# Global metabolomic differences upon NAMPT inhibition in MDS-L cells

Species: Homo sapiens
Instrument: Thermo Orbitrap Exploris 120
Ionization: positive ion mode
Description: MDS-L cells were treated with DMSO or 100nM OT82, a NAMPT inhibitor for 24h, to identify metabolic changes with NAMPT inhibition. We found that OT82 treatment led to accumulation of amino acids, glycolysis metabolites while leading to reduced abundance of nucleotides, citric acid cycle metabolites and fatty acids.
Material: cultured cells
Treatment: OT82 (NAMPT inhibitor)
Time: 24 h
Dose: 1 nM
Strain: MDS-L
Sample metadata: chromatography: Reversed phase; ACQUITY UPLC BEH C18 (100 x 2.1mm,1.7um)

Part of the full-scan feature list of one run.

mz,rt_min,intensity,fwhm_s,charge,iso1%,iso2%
628.500,2.93,6.8e4,4,1,43,-
672.526,2.93,4.7e4,4,1,38,-
438.287,2.93,4.2e4,2,2,40,-
677.482,2.93,3.1e4,4,1,51,-
579.925,2.93,3.0e4,10,2,73,-
83.061,2.94,2.9e5,2,-,-,-
111.020,2.94,1.3e5,1,-,-,-
111.092,2.94,7.0e4,1,-,-,-
95.061,2.94,4.6e4,2,-,-,-
136.087,2.94,3.1e4,3,-,-,-
376.319,2.94,2.8e4,3,-,-,-
99.055,2.95,4.0e5,2,1,4,-
123.079,2.95,1.2e5,2,-,-,-
584.474,2.95,1.0e5,4,1,41,9
163.098,2.95,7.2e4,4,-,-,-
633.455,2.95,4.4e4,4,1,32,-
179.093,2.95,3.3e4,5,-,-,-
176.106,2.95,2.9e4,3,-,-,-
540.447,2.96,1.5e5,4,-,-,-
545.403,2.96,9.4e4,4,1,36,-
589.429,2.96,6.9e4,4,1,34,-
682.400,2.96,4.7e4,2,1,33,-
659.324,2.96,3.9e4,2,1,35,-
524.452,2.97,2.9e4,4,1,38,-
502.380,2.97,5.1e4,4,-,-,-
541.451,2.97,4.9e4,4,-,-,-
496.421,2.97,1.6e5,4,1,28,-
256.264,2.97,3.7e4,2,-,-,-
87.092,2.98,2.6e5,2,-,-,-
128.118,2.98,2.1e5,2,-,-,-
111.092,2.98,1.1e5,1,-,-,-
99.092,2.98,4.3e4,2,-,-,-
122.071,2.98,3.8e4,3,-,-,-
96.068,2.98,3.2e4,2,-,-,-
114.103,2.98,3.0e4,4,-,-,-
501.377,2.98,1.8e5,4,-,-,-
480.426,2.98,4.1e4,4,1,32,-
413.324,2.99,3.4e5,4,1,24,-
457.350,2.99,3.3e5,4,1,28,7
408.369,2.99,1.9e5,4,1,22,-
436.400,2.99,1.4e5,4,1,22,-
452.395,2.99,1.3e5,4,1,25,-
155.129,2.99,4.7e4,7,-,-,-
138.103,2.99,3.7e4,2,-,-,-
125.107,2.99,2.8e4,2,-,-,-
99.055,3.00,2.4e5,1,-,-,-
111.020,3.00,1.2e5,8,-,-,-
672.526,3.00,4.4e4,2,1,58,-
391.342,3.00,3.5e4,4,1,33,-
369.298,3.00,3.7e5,4,1,20,-
392.374,3.01,1.9e5,4,1,27,-
364.342,3.01,7.7e4,5,1,29,-
628.500,3.01,5.7e4,2,-,-,-
325.271,3.02,9.8e4,4,1,18,-
633.456,3.02,3.2e4,2,1,37,-
85.076,3.03,4.2e5,3,-,-,-
99.055,3.03,3.5e5,1,-,-,-
83.061,3.03,2.7e5,1,-,-,-
163.098,3.03,8.5e4,1,-,-,-
111.092,3.03,6.6e4,2,-,-,-
95.061,3.03,4.4e4,1,-,-,-
149.082,3.03,2.8e4,4,-,-,-
110.522,3.04,4.9e4,4,-,-,-
113.071,3.06,3.6e5,2,-,-,-
83.061,3.06,2.2e5,2,-,-,-
123.079,3.06,9.5e4,1,-,-,-
659.288,3.06,8.5e4,2,1,41,-
700.314,3.06,8.3e4,2,1,32,-
98.071,3.06,5.1e4,2,-,-,-
107.061,3.06,3.6e4,2,-,-,-
122.071,3.06,3.6e4,2,-,-,-
682.364,3.06,5.9e4,2,1,36,-
110.071,3.07,5.4e4,2,-,-,-
250.178,3.09,5.2e4,8,-,-,-
408.309,3.09,4.9e5,2,1,22,3
431.384,3.09,1.6e5,2,1,25,-
226.180,3.09,1.2e5,2,1,15,-
228.196,3.09,7.6e4,2,1,15,-
376.319,3.09,6.6e4,2,1,29,-
113.107,3.09,5.8e4,2,-,-,-
424.283,3.09,3.9e4,2,1,29,-
99.055,3.10,3.1e5,2,-,-,-
83.061,3.10,2.4e5,2,-,-,-
123.079,3.10,8.8e4,3,-,-,-
111.092,3.10,8.6e4,2,-,-,-
167.129,3.10,4.3e4,3,-,-,-
95.061,3.10,4.1e4,2,-,-,-
99.092,3.10,4.0e4,3,-,-,-
155.129,3.10,3.6e4,2,-,-,-
138.103,3.10,3.2e4,4,-,-,-
140.118,3.10,3.1e4,3,-,-,-
244.191,3.10,2.8e4,2,-,-,-
784.583,3.11,3.4e4,8,-,-,-
111.020,3.11,1.2e5,7,-,-,-
832.584,3.11,3.4e4,3,1,59,-
804.552,3.12,3.1e4,4,1,66,-
99.056,3.13,1.2e5,1,-,-,-
228.196,3.15,7.8e4,3,1,17,-
226.180,3.15,5.0e4,2,-,-,-
244.191,3.15,4.8e4,2,-,-,-
408.309,3.15,2.1e5,2,1,22,-
431.385,3.15,7.9e4,2,-,-,-
110.522,3.16,3.6e4,4,-,-,-
85.076,3.17,2.8e5,3,-,-,-
83.061,3.17,1.8e5,2,-,-,-
111.092,3.17,5.4e4,3,-,-,-
110.522,3.22,4.5e4,5,-,-,-
111.020,3.23,1.1e5,7,-,-,-
110.522,3.28,3.4e4,6,-,-,-
628.195,3.28,4.2e5,2,1,50,33
649.125,3.28,2.5e5,2,1,56,43
110.071,3.29,1.0e5,2,-,-,-
96.068,3.29,7.5e4,2,-,-,-
101.035,3.29,6.1e4,2,-,-,-
82.053,3.29,4.4e4,3,-,-,-
131.082,3.29,3.0e4,2,-,-,-
471.366,3.33,2.8e4,3,-,-,-
87.092,3.33,5.0e5,1,-,-,-
128.118,3.33,3.7e5,1,1,5,-
123.079,3.33,2.5e5,2,-,-,-
111.092,3.33,1.9e5,1,-,-,-
97.076,3.33,1.7e5,1,-,-,-
140.082,3.33,1.6e5,2,-,-,-
112.087,3.33,1.5e5,1,-,-,-
163.098,3.33,1.5e5,2,-,-,-
113.107,3.33,1.4e5,2,-,-,-
153.113,3.33,1.2e5,1,-,-,-
95.061,3.33,9.8e4,2,-,-,-
122.071,3.33,9.5e4,1,-,-,-
98.071,3.33,9.2e4,1,-,-,-
107.061,3.33,8.8e4,2,-,-,-
155.129,3.33,7.9e4,1,-,-,-
140.118,3.33,7.3e4,1,-,-,-
167.129,3.33,7.3e4,1,-,-,-
114.103,3.33,6.9e4,1,-,-,-
138.103,3.33,6.4e4,1,-,-,-
169.145,3.33,6.3e4,1,-,-,-
136.087,3.33,6.0e4,1,-,-,-
101.108,3.33,5.8e4,1,-,-,-
125.107,3.33,5.3e4,1,-,-,-
179.093,3.33,5.1e4,2,-,-,-
151.098,3.33,4.9e4,1,-,-,-
152.118,3.33,4.8e4,2,-,-,-
149.082,3.33,4.6e4,2,-,-,-
154.134,3.33,4.4e4,2,-,-,-
161.082,3.33,4.4e4,3,-,-,-
142.134,3.33,4.3e4,2,-,-,-
109.076,3.33,4.0e4,1,-,-,-
176.106,3.33,3.8e4,5,-,-,-
148.087,3.33,3.5e4,4,-,-,-
135.079,3.33,3.3e4,5,-,-,-
179.129,3.33,3.2e4,1,-,-,-
181.145,3.33,3.0e4,3,-,-,-
166.134,3.33,2.8e4,2,-,-,-
167.093,3.33,2.8e4,2,-,-,-
113.071,3.33,4.9e5,2,-,-,-
83.061,3.33,4.9e5,1,1,3,-
126.103,3.33,2.1e5,1,1,6,-
108.068,3.33,6.0e4,4,-,-,-
70.065,3.33,4.9e4,1,-,-,-
120.056,3.33,2.8e4,5,-,-,-
103.956,3.35,7.7e4,9,-,-,-
111.020,3.36,1.2e5,3,-,-,-
698.500,3.38,4.2e4,5,1,55,-
202.109,3.38,2.9e4,4,-,-,-
83.061,3.38,3.3e5,1,-,-,-
87.092,3.38,2.4e5,1,-,-,-
96.068,3.38,8.0e4,1,-,-,-
107.061,3.38,6.8e4,1,-,-,-
136.087,3.38,4.6e4,1,-,-,-
160.074,3.38,3.3e4,1,-,-,-
110.522,3.39,4.3e4,4,-,-,-
103.956,3.39,7.5e4,2,-,-,-
179.093,3.41,5.2e4,1,-,-,-
608.946,3.42,2.8e4,10,2,72,-
111.092,3.44,1.1e5,2,-,-,-
163.098,3.44,1.1e5,2,-,-,-
153.113,3.44,8.4e4,2,-,-,-
83.061,3.45,4.5e5,1,1,2,-
123.079,3.45,2.2e5,4,-,-,-
113.107,3.45,9.5e4,1,-,-,-
96.068,3.45,7.2e4,2,-,-,-
107.061,3.45,6.8e4,1,-,-,-
95.061,3.45,6.6e4,1,-,-,-
70.065,3.45,5.1e4,2,-,-,-
125.090,3.45,3.5e4,2,-,-,-
114.103,3.45,4.2e4,4,-,-,-
659.267,3.46,5.9e4,3,1,32,-
638.338,3.46,2.5e5,2,1,38,9
621.311,3.46,1.6e5,2,1,38,10
684.319,3.46,1.1e5,3,1,40,11
694.400,3.46,7.4e4,3,1,41,-
110.522,3.46,2.9e4,2,-,-,-
711.280,3.47,3.2e4,2,-,-,-
87.092,3.47,3.6e5,1,-,-,-
126.103,3.47,2.0e5,3,-,-,-
112.087,3.47,1.2e5,4,-,-,-
110.071,3.47,1.0e5,4,-,-,-
152.118,3.47,3.7e4,2,-,-,-
154.134,3.47,3.3e4,2,-,-,-
